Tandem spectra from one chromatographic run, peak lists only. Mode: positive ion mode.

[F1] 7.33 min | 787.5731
• 254.2367 : 51
• 281.2338 : 106
• 282.2386 : 132
• 311.2468 : 309
• 312.2495 : 75
• 313.2644 : 366
• 314.2659 : 90
• 337.2072 : 74
• 376.2463 : 56
• 404.3078 : 84
• 522.4172 : 65
• 535.2662 : 63
• 549.4860 : 310
• 550.4916 : 78
• 683.4523 : 112
• 755.5912 : 118
• 784.5466 : 86
• 784.5853 : 111
• 785.5551 : 182
• 785.5927 : 184
• 787.5721 : 10000

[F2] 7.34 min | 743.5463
• 232.0789 : 108
• 282.2377 : 101
• 311.2488 : 275
• 313.2635 : 306
• 337.2068 : 231
• 480.3670 : 564
• 481.3707 : 154
• 488.2963 : 269
• 489.3015 : 93
• 500.3735 : 152
• 522.4115 : 536
• 549.4890 : 132
• 580.4219 : 325
• 622.4695 : 216
• 623.4738 : 120
• 740.5514 : 195
• 740.7181 : 96
• 741.5303 : 317
• 741.5837 : 244
• 741.6615 : 104
• 741.7310 : 93
• 743.5450 : 10000

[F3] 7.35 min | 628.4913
• 98.0303 : 424
• 116.0436 : 1742
• 254.2334 : 145
• 352.2771 : 168
• 374.2590 : 10000
• 375.2626 : 2388
• 376.2657 : 337
• 392.2686 : 116
• 625.4882 : 117
• 628.4919 : 1086

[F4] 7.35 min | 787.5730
• 105.0419 : 100
• 254.2338 : 84
• 281.2330 : 87
• 282.2381 : 154
• 311.2473 : 434
• 312.2529 : 124
• 313.2651 : 495
• 314.2694 : 92
• 522.4124 : 62
• 535.2670 : 60
• 549.4835 : 342
• 550.4894 : 123
• 631.4163 : 73
• 645.4442 : 55
• 663.3123 : 59
• 683.4500 : 70
• 755.5922 : 63
• 784.5827 : 182
• 784.6733 : 57
• 785.5087 : 98
• 785.5777 : 181
• 787.5717 : 10000

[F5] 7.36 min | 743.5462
• 232.0804 : 83
• 254.2330 : 82
• 281.2359 : 69
• 282.2398 : 90
• 311.2475 : 336
• 313.2625 : 258
• 337.2084 : 70
• 480.3636 : 517
• 481.3727 : 94
• 488.2957 : 164
• 500.3671 : 85
• 522.4134 : 375
• 523.4150 : 101
• 549.4868 : 163
• 580.4216 : 326
• 581.4186 : 82
• 622.4694 : 120
• 740.5908 : 130
• 740.7360 : 69
• 741.5324 : 229
• 741.5742 : 197
• 743.5458 : 10000

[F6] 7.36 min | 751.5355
• 105.0393 : 87
• 221.0972 : 92
• 237.2047 : 108
• 254.2321 : 165
• 255.2183 : 272
• 311.2482 : 195
• 313.2592 : 125
• 337.2024 : 194
• 374.2609 : 202
• 473.2983 : 120
• 495.2894 : 1548
• 496.2957 : 268
• 497.3040 : 1016
• 498.3083 : 278
• 524.4194 : 93
• 582.4202 : 133
• 748.5719 : 213
• 748.6938 : 190
• 749.4308 : 128
• 749.5389 : 574
• 749.6993 : 164
• 751.5363 : 10000

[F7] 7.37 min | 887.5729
• 503.2405 : 173
• 515.2429 : 145
• 531.2379 : 1362
• 532.2408 : 443
• 548.2395 : 302
• 549.2485 : 788
• 550.2533 : 319
• 559.2327 : 913
• 560.2367 : 417
• 590.2515 : 211
• 591.2598 : 10000
• 592.2630 : 4204
• 593.2650 : 902
• 594.2654 : 129
• 608.2624 : 1440
• 609.2705 : 4741
• 610.2739 : 1805
• 611.2765 : 306
• 869.5610 : 975
• 870.5636 : 594
• 871.5699 : 157
• 887.5724 : 2028

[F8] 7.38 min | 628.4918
• 98.0302 : 340
• 116.0436 : 1417
• 120.0158 : 138
• 138.0281 : 100
• 254.2336 : 142
• 277.2018 : 120
• 352.2735 : 115
• 374.2593 : 10000
• 375.2625 : 2406
• 376.2647 : 296
• 392.2697 : 121
• 628.4905 : 999

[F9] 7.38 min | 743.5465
• 232.0805 : 62
• 281.2374 : 73
• 282.1931 : 60
• 282.2356 : 73
• 311.2484 : 106
• 313.2649 : 111
• 480.3637 : 138
• 488.2998 : 91
• 500.3769 : 52
• 522.4119 : 212
• 580.4189 : 212
• 581.4215 : 68
• 740.5706 : 93
• 740.7209 : 73
• 741.4699 : 50
• 741.5882 : 156
• 743.5453 : 10000

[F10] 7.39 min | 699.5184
• 282.2356 : 59
• 306.0483 : 108
• 311.2831 : 312
• 390.2568 : 106
• 400.2760 : 52
• 419.1735 : 158
• 444.2675 : 111
• 595.2913 : 105
• 613.4470 : 144
• 614.4488 : 63
• 696.3564 : 490
• 696.5199 : 81
• 696.6526 : 77
• 697.3590 : 350
• 697.5101 : 219
• 697.6585 : 79
• 697.7413 : 54
• 699.5181 : 10000

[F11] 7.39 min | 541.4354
• 105.0410 : 216
• 132.0193 : 407
• 134.0737 : 244
• 171.0375 : 210
• 181.0569 : 612
• 182.0635 : 534
• 183.0698 : 178
• 191.0851 : 197
• 198.0602 : 2568
• 199.0669 : 1100
• 206.1004 : 2097
• 207.1020 : 284
• 227.1020 : 10000
• 228.1049 : 1433
• 259.1668 : 2244
• 260.1702 : 327
• 273.1458 : 267
• 338.3335 : 449
• 495.3912 : 272
• 497.4058 : 473
• 539.4543 : 205
• 541.4347 : 4612

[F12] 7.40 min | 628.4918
• 98.0305 : 403
• 116.0437 : 1683
• 120.0154 : 141
• 138.0285 : 204
• 352.2758 : 143
• 374.2593 : 10000
• 375.2623 : 2542
• 376.2657 : 352
• 392.2703 : 118
• 628.4916 : 905

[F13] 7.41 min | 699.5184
• 281.2363 : 52
• 282.2390 : 55
• 311.2834 : 211
• 390.2533 : 87
• 444.2661 : 60
• 613.4426 : 193
• 614.4484 : 61
• 696.3561 : 317
• 696.5134 : 63
• 697.3583 : 242
• 697.4995 : 110
• 697.5839 : 51
• 697.6536 : 52
• 699.5182 : 10000

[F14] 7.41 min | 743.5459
• 281.2350 : 76
• 282.2387 : 59
• 311.2469 : 80
• 313.2651 : 83
• 480.3640 : 110
• 522.4128 : 155
• 580.4201 : 160
• 581.4254 : 62
• 740.5949 : 60
• 740.7233 : 59
• 741.5297 : 82
• 741.5773 : 157
• 743.5458 : 10000

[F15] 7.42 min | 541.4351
• 122.0337 : 196
• 132.0194 : 302
• 134.0719 : 235
• 178.0670 : 199
• 181.0564 : 403
• 182.0632 : 465
• 198.0609 : 2561
• 199.0671 : 808
• 206.0999 : 1770
• 207.1041 : 231
• 227.1019 : 10000
• 228.1051 : 1439
• 243.0986 : 204
• 259.1668 : 1761
• 260.1700 : 300
• 273.1465 : 210
• 338.3322 : 374
• 414.3709 : 207
• 495.3918 : 320
• 497.4080 : 333
• 498.4124 : 194
• 541.4332 : 3989

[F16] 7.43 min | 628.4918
• 98.0309 : 395
• 116.0435 : 1432
• 120.0150 : 121
• 138.0280 : 159
• 352.2767 : 118
• 374.2592 : 10000
• 375.2629 : 2318
• 376.2664 : 311
• 392.2712 : 127
• 628.4902 : 1008

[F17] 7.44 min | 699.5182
• 311.2869 : 112
• 613.4445 : 93
• 699.5182 : 10000

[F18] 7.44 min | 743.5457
• 281.2348 : 90
• 282.2388 : 109
• 311.2486 : 57
• 337.2104 : 63
• 480.3680 : 104
• 522.4156 : 120
• 580.4252 : 149
• 581.4273 : 52
• 740.5675 : 84
• 740.7255 : 97
• 741.5717 : 178
• 743.5461 : 10000

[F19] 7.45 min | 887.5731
• 503.2412 : 195
• 515.2425 : 188
• 531.2379 : 1159
• 532.2406 : 416
• 536.2427 : 129
• 548.2409 : 321
• 549.2484 : 866
• 550.2516 : 301
• 559.2325 : 938
• 560.2357 : 386
• 590.2534 : 195
• 591.2602 : 10000
• 592.2631 : 4175
• 593.2660 : 917
• 608.2628 : 1488
• 609.2705 : 4844
• 610.2739 : 1771
• 611.2773 : 380
• 869.5612 : 1044
• 870.5655 : 619
• 871.5670 : 193
• 887.5737 : 2261

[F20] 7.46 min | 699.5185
• 311.2847 : 82
• 390.2567 : 72
• 613.4420 : 74
• 614.4468 : 57
• 697.5333 : 51
• 699.5183 : 10000

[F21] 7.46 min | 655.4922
• 237.0651 : 282
• 238.0637 : 54
• 276.2175 : 94
• 529.3469 : 66
• 653.4785 : 74
• 655.4918 : 10000

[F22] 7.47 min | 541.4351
• 105.0408 : 226
• 132.0197 : 291
• 134.0724 : 207
• 181.0570 : 444
• 182.0643 : 783
• 197.0536 : 278
• 198.0605 : 2964
• 199.0668 : 1131
• 206.1009 : 2212
• 207.1037 : 247
• 227.1025 : 10000
• 228.1055 : 1693
• 243.0954 : 260
• 259.1673 : 1372
• 260.1696 : 310
• 338.3337 : 426
• 414.3639 : 205
• 495.3929 : 377
• 497.4084 : 381
• 498.4166 : 200
• 539.4552 : 392
• 541.4354 : 3914

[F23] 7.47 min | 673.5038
• 136.0126 : 118
• 256.2203 : 91
• 281.2359 : 259
• 290.2340 : 384
• 291.2368 : 98
• 303.1687 : 85
• 337.2086 : 108
• 346.2644 : 988
• 347.2625 : 130
• 372.2414 : 279
• 374.2555 : 73
• 390.2549 : 1379
• 391.2564 : 325
• 400.2808 : 115
• 416.2782 : 145
• 417.2550 : 248
• 418.3607 : 149
• 613.5494 : 80
• 670.5146 : 244
• 671.5208 : 713
• 671.5990 : 224
• 673.5021 : 10000

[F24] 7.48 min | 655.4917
• 237.0642 : 128
• 276.2174 : 93
• 380.2320 : 53
• 529.3497 : 104
• 655.4914 : 10000

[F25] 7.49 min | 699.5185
• 311.2851 : 104
• 390.2543 : 67
• 699.5187 : 10000

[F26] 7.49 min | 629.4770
• 116.0433 : 155
• 276.2177 : 291
• 281.2354 : 209
• 373.2266 : 54
• 374.2588 : 965
• 375.2628 : 263
• 402.3649 : 55
• 419.2825 : 54
• 503.3427 : 89
• 626.4793 : 610
• 627.4844 : 358
• 629.4751 : 10000

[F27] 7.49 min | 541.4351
• 122.0342 : 217
• 132.0193 : 375
• 158.0371 : 198
• 181.0563 : 582
• 182.0635 : 545
• 183.0697 : 213
• 198.0603 : 2471
• 199.0676 : 1084
• 206.1000 : 2002
• 207.1044 : 347
• 227.1019 : 10000
• 228.1049 : 1578
• 229.1142 : 173
• 259.1657 : 826
• 273.1494 : 220
• 338.3334 : 416
• 449.3444 : 270
• 495.3925 : 408
• 496.4013 : 177
• 497.4084 : 336
• 539.4568 : 481
• 541.4349 : 4241

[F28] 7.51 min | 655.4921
• 276.2179 : 141
• 529.3494 : 90
• 655.4920 : 10000

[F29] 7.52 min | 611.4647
• 254.2344 : 119
• 255.2376 : 59
• 374.2640 : 56
• 485.3171 : 155
• 608.4172 : 137
• 608.4713 : 80
• 609.3407 : 91
• 609.4420 : 143
• 611.4646 : 10000

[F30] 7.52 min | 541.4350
• 105.0416 : 238
• 132.0210 : 318
• 134.0713 : 246
• 181.0575 : 513
• 182.0647 : 771
• 197.0531 : 253
• 198.0601 : 3181
• 199.0673 : 1064
• 206.0998 : 1959
• 207.1026 : 239
• 227.1021 : 10000
• 228.1049 : 1444
• 259.1653 : 807
• 338.3334 : 545
• 421.3508 : 187
• 449.3445 : 211
• 451.3590 : 214
• 495.3916 : 357
• 496.4114 : 494
• 497.4067 : 443
• 539.4489 : 399
• 541.4327 : 3899

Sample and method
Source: Lyngbya sp.
MS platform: impact HD
Extract: dichloromethane-methanol (2:1)
Setting: Puerto Rico
Material: cyanobacterial biomass
Dataset: Moorena bouillonii extracts
Keywords: Cyanobacterium, Moorena bouillonii
